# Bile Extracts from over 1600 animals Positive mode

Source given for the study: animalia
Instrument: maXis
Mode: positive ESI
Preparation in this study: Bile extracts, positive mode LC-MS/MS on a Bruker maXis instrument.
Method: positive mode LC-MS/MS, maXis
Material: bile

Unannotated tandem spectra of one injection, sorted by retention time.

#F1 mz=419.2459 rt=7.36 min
146.985, 128; 171.140, 149;
210.127, 1000; 211.131, 167;
250.158, 133; 327.182, 490;
328.175, 94; 343.155, 350;
403.215, 151; 419.248, 572

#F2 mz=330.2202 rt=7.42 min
105.073, 34; 134.088, 89;
149.025, 118; 150.033, 52;
152.062, 34; 182.093, 159;
184.072, 32; 314.187, 31;
315.194, 37; 330.225, 1000

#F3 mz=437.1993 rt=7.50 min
217.089, 101; 218.096, 1000;
219.102, 374; 220.106, 49

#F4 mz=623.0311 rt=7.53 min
331.953, 137; 351.961, 131;
393.970, 180; 413.979, 142;
455.986, 181; 475.992, 202;
477.989, 382; 540.005, 965;
558.015, 358; 623.032, 1000

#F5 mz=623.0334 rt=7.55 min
393.971, 220; 413.974, 140;
415.967, 161; 455.987, 197;
475.994, 276; 477.990, 429;
540.004, 962; 541.004, 144;
558.012, 342; 623.034, 1000

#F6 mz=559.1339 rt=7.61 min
117.068, 34; 172.039, 31;
184.074, 28; 220.112, 25;
225.035, 24; 232.120, 24;
357.071, 25; 521.305, 38;
557.321, 25; 559.130, 1000

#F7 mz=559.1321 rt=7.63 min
148.939, 24; 158.962, 31;
167.039, 25; 222.019, 26;
268.984, 29; 275.071, 31;
357.075, 31; 503.289, 32;
557.309, 30; 559.131, 1000

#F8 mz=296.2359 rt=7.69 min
120.081, 67; 134.099, 209;
148.114, 207; 149.025, 72;
162.132, 42; 210.128, 280;
211.131, 118; 224.141, 81;
225.146, 75; 296.236, 1000

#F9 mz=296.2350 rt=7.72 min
134.095, 154; 148.116, 199;
149.017, 97; 149.032, 79;
162.131, 141; 176.136, 86;
210.129, 491; 224.144, 85;
225.165, 79; 296.236, 1000

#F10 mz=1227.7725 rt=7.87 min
144.065, 57; 158.962, 67;
186.055, 77; 186.080, 104;
204.089, 381; 226.947, 65;
270.988, 60; 366.134, 1000;
367.140, 145; 520.509, 135

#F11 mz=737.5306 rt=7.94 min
98.992, 38; 125.001, 35;
184.073, 1000; 185.066, 68;
211.204, 36; 215.056, 31;
272.100, 32; 384.310, 41;
405.291, 31; 661.486, 43

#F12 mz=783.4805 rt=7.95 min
137.134, 53; 138.067, 62;
146.980, 102; 184.074, 1000;
191.183, 119; 217.195, 126;
323.096, 78; 598.471, 63;
599.554, 53; 781.531, 93
